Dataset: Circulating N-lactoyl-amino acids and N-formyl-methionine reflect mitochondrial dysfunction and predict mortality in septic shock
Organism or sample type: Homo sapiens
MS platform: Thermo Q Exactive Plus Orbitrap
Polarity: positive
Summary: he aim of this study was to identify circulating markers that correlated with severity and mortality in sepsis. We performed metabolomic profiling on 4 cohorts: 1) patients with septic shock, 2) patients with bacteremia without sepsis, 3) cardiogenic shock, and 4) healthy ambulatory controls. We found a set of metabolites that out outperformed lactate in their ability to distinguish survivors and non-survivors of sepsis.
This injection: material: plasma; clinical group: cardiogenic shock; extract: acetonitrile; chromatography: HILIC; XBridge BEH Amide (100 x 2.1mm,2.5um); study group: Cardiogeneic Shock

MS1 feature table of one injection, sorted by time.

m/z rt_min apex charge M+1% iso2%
508.340 2.28 2.7e5 1 28 -
330.264 2.28 2.6e5 1 22 -
502.085 2.28 2.1e5 1 25 -
392.146 2.28 2.0e5 - - -
219.138 2.28 1.5e5 - - -
370.186 2.28 1.3e5 - - -
430.065 2.28 1.0e5 - - -
453.175 2.28 7.5e4 - - -
485.058 2.28 6.8e4 - - -
502.103 2.28 6.4e4 - - -
438.297 2.28 6.3e4 - - -
220.108 2.28 5.8e4 - - -
392.288 2.28 5.7e4 - - -
178.135 2.28 5.5e4 - - -
95.085 2.28 5.1e4 - - -
127.087 2.28 4.8e4 - - -
268.191 2.30 1.1e6 1 18 -
135.080 2.30 4.1e5 - - -
528.309 2.30 3.6e5 1 36 -
104.107 2.30 2.9e5 - - -
484.081 2.30 2.6e5 1 26 37
317.138 2.30 2.2e5 - - -
500.275 2.30 2.1e5 - - -
462.202 2.30 2.0e5 - - -
524.275 2.30 1.9e5 1 37 -
163.112 2.30 1.8e5 - - -
274.183 2.30 1.5e5 - - -
180.066 2.30 1.1e5 - - -
150.100 2.30 9.8e4 - - -
157.975 2.30 8.8e4 - - -
276.199 2.30 8.7e4 - - -
141.018 2.30 8.3e4 - - -
452.277 2.30 6.8e4 - - -
496.717 2.30 6.2e4 - - -
442.352 2.30 5.8e4 - - -
73.076 2.30 5.5e4 - - -
543.379 2.30 4.5e4 - - -
409.126 2.32 9.2e5 1 22 7
510.355 2.32 8.6e5 1 32 -
454.293 2.32 8.0e5 1 24 -
534.295 2.32 5.1e5 1 32 -
338.232 2.32 3.6e5 - - -
578.392 2.32 2.6e5 1 40 -
991.672 2.32 2.6e5 1 53 -
318.254 2.32 2.4e5 - - -
179.143 2.32 2.3e5 - - -
560.311 2.32 2.1e5 - - -
529.114 2.32 2.0e5 - - -
504.309 2.32 2.0e5 - - -
279.170 2.32 1.8e5 - - -
505.043 2.32 1.6e5 - - -
548.275 2.32 1.5e5 1 32 -
250.126 2.32 1.5e5 - - -
336.152 2.32 1.4e5 - - -
483.061 2.32 1.2e5 - - -
153.061 2.32 1.2e5 - - -
124.083 2.32 1.2e5 - - -
240.159 2.32 1.1e5 - - -
238.107 2.32 1.1e5 - - -
530.324 2.32 1.1e5 - - -
507.040 2.32 1.0e5 - - -
416.337 2.32 9.3e4 - - -
495.973 2.32 8.0e4 - - -
509.379 2.32 7.5e4 - - -
415.134 2.32 6.4e4 - - -
310.111 2.32 6.0e4 - - -
534.069 2.32 5.6e4 - - -
123.092 2.32 5.2e4 - - -
460.342 2.32 4.7e4 - - -
111.092 2.32 4.7e4 - - -
89.071 2.32 4.6e4 - - -
554.393 2.34 7.3e5 1 30 -
154.050 2.34 7.3e5 1 8 -
183.113 2.34 5.6e5 1 9 -
116.071 2.34 4.8e5 - - -
500.087 2.34 3.4e5 - - -
558.295 2.34 1.8e5 1 49 -
309.026 2.34 1.6e5 - - -
111.044 2.34 1.6e5 - - -
476.276 2.34 1.4e5 - - -
251.128 2.34 1.4e5 - - -
487.200 2.34 1.3e5 - - -
391.136 2.34 1.3e5 - - -
888.483 2.34 1.1e5 - - -
224.067 2.34 9.8e4 - - -
108.044 2.34 9.5e4 - - -
259.177 2.34 8.7e4 - - -
407.110 2.34 7.6e4 - - -
509.141 2.34 7.3e4 - - -
151.061 2.34 7.2e4 - - -
388.170 2.34 6.4e4 - - -
484.330 2.34 5.8e4 - - -
112.076 2.34 5.5e4 - - -
241.093 2.36 6.7e5 1 16 -
195.138 2.36 6.2e5 1 12 -
307.029 2.36 2.5e5 - - -
175.048 2.36 2.5e5 - - -
86.096 2.36 2.0e5 - - -
218.150 2.36 1.8e5 - - -
318.181 2.36 7.7e4 - - -
152.071 2.36 4.5e4 - - -
160.097 2.38 7.3e5 - - -
414.321 2.38 1.0e5 - - -
189.127 2.38 9.1e4 - - -
507.127 2.38 8.3e4 - - -
230.175 2.38 8.0e4 - - -
124.076 2.38 7.7e4 - - -
305.186 2.38 7.4e4 - - -
530.117 2.38 5.9e4 - - -
470.316 2.38 4.6e4 - - -
235.173 2.38 4.6e4 - - -
107.049 2.40 3.6e5 - - -
132.988 2.40 2.6e5 - - -
478.330 2.40 1.2e5 - - -
414.212 2.40 9.4e4 - - -
104.992 2.40 9.1e4 - - -
196.060 2.40 8.7e4 - - -
205.122 2.40 7.5e4 - - -
138.074 2.40 4.3e4 - - -
488.213 2.42 4.4e5 1 29 -
328.248 2.42 4.0e5 - - -
491.152 2.42 3.9e5 1 26 -
544.119 2.42 3.4e5 - - -
950.370 2.42 3.1e5 1 52 22
175.112 2.42 2.4e5 - - -
85.028 2.42 1.0e5 - - -
142.086 2.42 8.8e4 - - -
484.093 2.42 7.5e4 - - -
121.028 2.42 6.2e4 - - -
153.091 2.42 5.8e4 - - -
480.017 2.42 4.3e4 - - -
132.988 2.44 1.1e6 - - -
468.308 2.44 1.0e6 1 27 -
386.181 2.44 9.0e5 1 21 -
416.228 2.44 8.4e5 - - -
86.060 2.44 5.8e5 - - -
493.168 2.44 4.8e5 1 27 -
482.360 2.44 4.4e5 1 27 -
483.328 2.44 3.2e5 - - -
471.185 2.44 1.6e5 - - -
295.154 2.44 1.5e5 - - -
129.066 2.44 1.3e5 - - -
540.366 2.44 1.3e5 - - -
167.034 2.44 1.2e5 - - -
337.142 2.44 1.1e5 - - -
128.071 2.44 1.1e5 - - -
277.143 2.44 9.0e4 - - -
934.336 2.44 8.6e4 - - -
934.047 2.44 7.6e4 - - -
370.205 2.44 7.4e4 - - -
607.096 2.44 6.9e4 - - -
180.102 2.44 6.8e4 - - -
122.096 2.44 6.5e4 - - -
492.308 2.44 6.5e4 - - -
253.143 2.44 5.7e4 - - -
251.077 2.44 5.4e4 - - -
129.127 2.44 5.3e4 - - -
529.238 2.44 5.2e4 - - -
404.191 2.44 5.1e4 - - -
500.096 2.46 6.9e5 1 22 -
429.223 2.46 2.1e5 1 29 -
516.244 2.46 8.8e4 - - -
339.236 2.46 8.0e4 - - -
576.112 2.46 7.6e4 - - -
538.349 2.46 5.4e4 - - -
148.097 2.46 4.9e4 - - -
409.033 2.46 4.8e4 - - -
145.097 2.48 4.5e5 - - -
101.017 2.48 4.1e5 - - -
129.102 2.48 2.0e5 - - -
152.016 2.48 1.9e5 - - -
388.306 2.48 1.7e5 - - -
109.032 2.48 1.6e5 - - -
108.068 2.48 1.3e5 - - -
128.028 2.48 9.7e4 - - -
932.323 2.48 8.4e4 - - -
167.056 2.48 7.6e4 - - -
259.111 2.48 7.4e4 - - -
546.118 2.48 5.6e4 - - -
459.027 2.50 7.7e5 - - -
386.290 2.50 2.9e5 1 28 -
112.021 2.50 2.4e5 - - -
913.063 2.50 1.9e5 - - -
384.275 2.50 1.9e5 - - -
195.070 2.50 1.8e5 - - -
101.005 2.50 1.5e5 - - -
134.984 2.50 1.5e5 - - -
412.305 2.50 1.5e5 - - -
157.015 2.50 1.4e5 - - -
167.154 2.50 6.7e4 - - -
101.117 2.50 5.9e4 - - -
214.090 2.50 5.6e4 - - -
167.079 2.50 5.1e4 - - -
196.054 2.50 4.8e4 - - -
98.071 2.50 4.7e4 - - -
336.217 2.51 2.6e5 1 25 -
178.043 2.51 2.0e5 - - -
141.048 2.51 1.9e5 - - -
108.068 2.51 1.3e5 - - -
207.022 2.51 4.5e4 - - -
121.072 2.53 9.9e5 - - -
252.044 2.53 2.0e5 - - -
168.011 2.53 5.8e4 - - -
190.085 2.53 4.1e4 - - -
146.060 2.55 1.6e5 - - -
117.057 2.55 1.6e5 - - -
455.363 2.55 1.4e5 - - -
153.048 2.57 1.0e6 - - -
302.233 2.57 4.6e5 1 18 -
86.060 2.57 4.5e5 - - -
132.081 2.57 3.8e5 - - -
454.707 2.57 1.4e5 - - -
85.010 2.57 8.1e4 - - -
382.259 2.57 4.9e4 - - -
218.007 2.57 4.9e4 - - -
157.030 2.57 4.6e4 - - -
295.061 2.59 1.1e6 - - -
147.005 2.59 5.7e5 - - -
223.065 2.59 5.2e5 - - -
118.065 2.59 5.0e5 - - -
107.060 2.59 2.4e5 - - -
113.757 2.59 2.3e5 - - -
457.000 2.59 1.4e5 - - -
457.006 2.59 1.2e5 - - -
155.154 2.59 7.8e4 - - -
304.019 2.59 7.7e4 - - -
228.232 2.59 5.7e4 - - -
312.217 2.61 8.5e5 1 23 -
74.096 2.61 6.1e5 - - -
102.066 2.61 4.9e5 - - -
80.049 2.61 4.7e5 - - -
454.995 2.61 4.0e5 - - -
334.131 2.61 3.2e5 - - -
96.044 2.61 2.0e5 - - -
460.032 2.61 1.8e5 - - -
307.140 2.61 1.2e5 - - -
199.083 2.61 1.2e5 - - -
126.037 2.61 9.9e4 - - -
149.000 2.61 6.0e4 - - -
134.117 2.61 5.4e4 - - -
77.038 2.61 5.3e4 - - -
179.027 2.61 4.9e4 - - -
115.050 2.61 4.7e4 - - -
330.227 2.61 4.2e4 - - -
146.060 2.63 6.6e5 - - -
325.051 2.63 6.3e5 - - -
267.054 2.63 2.3e5 - - -
119.060 2.63 2.1e5 - - -
527.240 2.63 1.7e5 - - -
208.154 2.63 8.2e4 - - -
85.011 2.63 6.9e4 - - -
172.000 2.63 6.6e4 - - -
109.076 2.63 6.6e4 - - -
134.071 2.63 5.9e4 - - -
126.001 2.63 5.2e4 - - -
307.167 2.63 4.7e4 - - -
347.159 2.63 4.4e4 - - -
118.065 2.65 7.7e5 - - -
166.043 2.65 4.3e5 - - -
374.196 2.65 3.1e5 1 26 -
96.056 2.65 2.3e5 - - -
455.147 2.65 1.3e5 - - -
158.007 2.65 1.1e5 - - -
210.033 2.65 1.1e5 - - -
455.372 2.65 8.5e4 - - -
113.071 2.65 7.6e4 - - -
197.038 2.65 7.5e4 - - -
403.176 2.65 6.1e4 - - -
361.277 2.65 5.8e4 - - -
346.212 2.65 5.7e4 - - -
385.278 2.65 5.6e4 - - -
84.056 2.65 5.2e4 - - -
150.058 2.67 2.6e5 - - -
97.011 2.67 1.8e5 - - -
85.028 2.67 1.5e5 - - -
230.140 2.67 8.0e4 - - -
139.050 2.67 6.9e4 - - -
163.032 2.67 6.6e4 - - -
239.060 2.69 9.4e4 - - -
92.037 2.69 8.9e4 - - -
155.044 2.69 7.7e4 - - -
154.051 2.69 7.2e4 - - -
93.021 2.69 7.0e4 - - -
167.027 2.69 6.2e4 - - -
113.017 2.69 4.5e4 - - -
157.076 2.71 1.7e5 - - -
158.084 2.71 1.3e5 - - -
201.092 2.71 1.2e5 - - -
454.715 2.71 1.1e5 - - -
327.008 2.71 5.1e4 - - -
117.057 2.73 6.0e5 - - -
139.032 2.73 2.7e5 - - -
314.142 2.73 2.3e5 - - -
167.093 2.73 1.8e5 - - -
248.124 2.73 1.6e5 - - -
81.045 2.73 1.6e5 - - -
247.076 2.73 1.3e5 - - -
211.119 2.73 1.2e5 - - -
538.349 2.73 1.1e5 - - -
199.180 2.73 9.2e4 - - -
335.135 2.73 7.3e4 - - -
206.067 2.73 7.1e4 - - -
221.049 2.73 5.1e4 - - -
122.081 2.75 6.8e5 - - -
300.217 2.75 4.6e5 1 20 -
124.021 2.75 3.5e5 - - -
151.032 2.75 1.5e5 - - -
583.229 2.75 1.4e5 - - -
134.985 2.75 1.3e5 - - -
312.207 2.75 1.3e5 - - -
455.099 2.75 1.1e5 - - -
201.112 2.75 1.1e5 - - -
195.022 2.75 9.8e4 - - -
229.144 2.75 8.2e4 - - -
914.063 2.75 7.4e4 - - -
110.006 2.75 6.9e4 - - -
81.906 2.75 5.8e4 - - -
100.050 2.77 2.8e5 - - -
83.060 2.77 2.4e5 - - -
455.090 2.77 2.0e5 - - -
247.068 2.77 1.2e5 - - -
124.051 2.77 1.1e5 - - -
133.065 2.77 1.1e5 - - -
190.077 2.77 9.2e4 - - -
118.068 2.77 7.4e4 - - -
162.066 2.77 6.9e4 - - -
156.022 2.77 6.4e4 - - -
133.992 2.77 6.1e4 - - -
102.055 2.78 6.2e5 - - -
187.063 2.78 5.7e5 - - -
211.087 2.78 2.5e5 - - -
116.071 2.78 2.3e5 - - -
206.038 2.78 2.0e5 - - -
112.039 2.78 1.9e5 - - -
261.087 2.78 1.8e5 - - -
290.223 2.78 1.7e5 - - -
142.061 2.78 1.6e5 - - -
85.028 2.78 1.5e5 - - -
248.168 2.78 1.2e5 - - -
245.001 2.78 1.2e5 - - -
272.168 2.78 9.9e4 - - -
100.021 2.78 9.5e4 - - -
246.100 2.78 9.5e4 - - -
326.055 2.78 9.3e4 - - -
180.059 2.78 7.3e4 - - -
106.053 2.78 7.1e4 - - -
228.233 2.78 6.5e4 - - -
118.065 2.80 1.1e6 1 11 10
128.082 2.80 3.1e5 - - -
247.064 2.80 2.4e5 - - -
158.084 2.80 1.9e5 - - -
235.119 2.80 1.9e5 - - -
134.081 2.80 1.7e5 - - -
200.038 2.80 8.7e4 - - -
288.134 2.80 8.5e4 - - -
95.060 2.80 7.9e4 - - -
189.068 2.80 7.8e4 - - -
300.135 2.80 7.4e4 - - -
160.089 2.80 7.4e4 - - -
359.262 2.80 6.9e4 - - -
148.984 2.80 6.1e4 - - -
89.071 2.80 5.6e4 - - -
584.233 2.80 5.3e4 - - -
560.114 2.82 1.1e6 1 26 6
311.205 2.82 9.9e5 - - -
144.081 2.82 5.3e5 - - -
293.242 2.82 2.8e5 - - -
325.061 2.82 1.7e5 - - -
296.064 2.82 1.4e5 - - -
232.064 2.82 1.3e5 - - -
806.568 2.82 1.0e5 - - -
814.688 2.82 9.1e4 - - -
246.847 2.82 8.2e4 - - -
137.046 2.82 7.0e4 - - -
297.057 2.82 6.8e4 - - -
247.367 2.82 5.4e4 - - -
200.095 2.82 5.3e4 - - -
146.060 2.84 9.8e5 - - -
271.165 2.84 5.6e5 - - -
455.064 2.84 4.5e5 - - -
115.054 2.84 3.0e5 - - -
472.163 2.84 2.9e5 1 26 -
133.084 2.84 1.8e5 - - -
160.076 2.84 1.6e5 - - -
171.063 2.84 1.4e5 - - -
249.241 2.84 1.3e5 - - -
184.076 2.84 1.3e5 - - -
456.074 2.84 1.3e5 - - -
81.907 2.84 1.2e5 - - -
74.023 2.84 7.9e4 - - -
154.123 2.84 7.9e4 - - -
127.087 2.84 6.7e4 - - -
190.050 2.86 7.5e5 1 11 -
479.229 2.86 4.5e5 1 38 -
202.099 2.86 1.3e5 - - -
199.087 2.86 1.2e5 - - -
262.954 2.86 1.1e5 - - -
188.079 2.86 1.0e5 - - -
206.095 2.86 9.7e4 - - -
174.055 2.86 9.6e4 - - -
